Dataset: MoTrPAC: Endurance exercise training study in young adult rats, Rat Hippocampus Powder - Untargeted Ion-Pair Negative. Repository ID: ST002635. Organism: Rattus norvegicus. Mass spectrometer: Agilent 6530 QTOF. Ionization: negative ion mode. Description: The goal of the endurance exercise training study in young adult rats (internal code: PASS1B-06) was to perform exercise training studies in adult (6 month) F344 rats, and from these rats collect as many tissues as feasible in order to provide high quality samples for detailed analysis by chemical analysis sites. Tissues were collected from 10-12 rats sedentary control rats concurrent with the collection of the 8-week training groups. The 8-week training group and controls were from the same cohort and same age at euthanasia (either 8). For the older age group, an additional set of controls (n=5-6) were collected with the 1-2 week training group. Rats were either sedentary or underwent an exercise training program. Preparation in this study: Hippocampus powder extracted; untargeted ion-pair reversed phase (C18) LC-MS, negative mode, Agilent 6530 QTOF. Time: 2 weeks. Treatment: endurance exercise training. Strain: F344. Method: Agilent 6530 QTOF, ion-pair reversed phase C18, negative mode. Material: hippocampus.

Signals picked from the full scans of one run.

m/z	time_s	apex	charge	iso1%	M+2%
905.517	948	1.6e3	-	-	-
896.492	948	1.2e3	1	82	-
965.531	948	1.1e3	1	64	-
628.319	948	1.1e3	-	-	-
792.577	948	9.6e2	-	-	-
664.388	948	9.5e2	-	-	-
840.285	949	2.8e3	-	-	-
464.312	949	2.3e3	-	-	-
1010.238	949	1.9e3	1	36	-
1180.195	949	1.5e3	-	-	-
671.334	949	1.4e3	-	-	-
771.443	949	1.2e3	1	78	-
930.504	949	1.1e3	-	-	-
757.427	949	9.7e2	-	-	-
925.261	950	2.5e3	1	39	-
415.308	950	2.0e3	-	-	-
465.319	950	1.4e3	-	-	-
596.356	951	3.0e3	1	49	-
907.530	951	2.3e3	-	-	-
541.370	951	9.6e2	-	-	-
329.249	952	2.3e3	-	-	-
506.326	952	2.0e3	-	-	-
681.337	952	1.5e3	-	-	-
390.312	952	1.2e3	-	-	-
929.509	952	9.8e2	-	-	-
571.854	953	3.7e3	-	-	-
610.372	953	2.9e3	-	-	-
877.501	953	1.8e3	1	60	-
525.296	953	1.5e3	-	-	-
546.318	953	1.3e3	-	-	-
748.435	953	1.1e3	-	-	-
566.099	953	9.9e2	-	-	-
948.535	953	9.6e2	-	-	-
906.519	953	9.3e2	-	-	-
712.439	954	2.7e3	1	36	-
701.400	954	2.5e3	1	49	-
898.508	954	2.0e3	1	42	-
566.383	954	2.0e3	1	34	-
1032.367	954	1.8e3	-	-	-
698.426	954	1.5e3	1	41	-
751.414	954	1.4e3	-	-	-
666.396	954	1.2e3	-	-	-
612.372	954	1.2e3	-	-	-
824.291	954	1.1e3	-	-	-
715.416	955	4.4e3	1	60	22
569.357	955	3.3e3	1	41	-
800.394	955	1.6e3	-	-	-
970.348	955	1.1e3	-	-	-
828.502	955	1.1e3	-	-	-
305.248	956	1.7e3	-	-	-
680.415	956	1.4e3	-	-	-
543.330	957	1.3e3	-	-	-
949.537	957	1.2e3	1	61	-
283.264	957	1.1e3	-	-	-
849.490	957	1.1e3	-	-	-
1012.181	957	9.8e2	-	-	-
905.196	958	3.2e3	1	50	-
552.355	958	2.4e3	-	-	-
574.333	958	1.2e3	-	-	-
905.200	959	3.8e3	1	43	-
990.176	959	3.0e3	1	28	-
1075.153	959	2.6e3	1	36	-
1160.129	959	2.1e3	1	44	-
647.292	959	1.5e3	1	54	-
553.355	959	1.4e3	-	-	-
437.268	959	9.6e2	-	-	-
562.313	960	3.2e3	1	35	-
1003.672	960	2.5e3	1	51	-
562.356	960	2.3e3	-	-	-
1088.652	960	1.4e3	-	-	-
834.526	960	1.3e3	-	-	-
644.323	960	1.2e3	-	-	-
902.533	960	1.2e3	-	-	-
1173.630	960	1.0e3	-	-	-
850.489	960	9.7e2	-	-	-
746.386	961	1.8e3	-	-	-
789.443	961	1.6e3	-	-	-
834.334	961	1.3e3	-	-	-
1193.692	962	3.7e3	1	73	28
1051.517	962	1.3e3	1	55	-
948.551	962	1.2e3	-	-	-
589.388	962	1.1e3	-	-	-
112.986	962	1.1e3	-	-	-
1182.197	962	1.0e3	-	-	-
606.380	962	9.5e2	-	-	-
863.575	963	2.5e3	1	53	-
501.243	963	2.3e3	-	-	-
507.191	963	1.8e3	-	-	-
749.359	963	1.8e3	1	52	-
305.250	963	1.7e3	-	-	-
860.599	964	2.7e3	1	59	-
752.332	964	1.8e3	1	37	-
508.338	964	1.5e3	-	-	-
837.311	964	1.5e3	1	60	-
923.865	964	1.4e3	1	58	-
504.217	965	3.7e3	1	22	-
1181.197	965	3.0e3	-	-	-
618.433	965	2.8e3	-	-	-
811.677	965	2.2e3	1	63	-
506.327	965	1.9e3	-	-	-
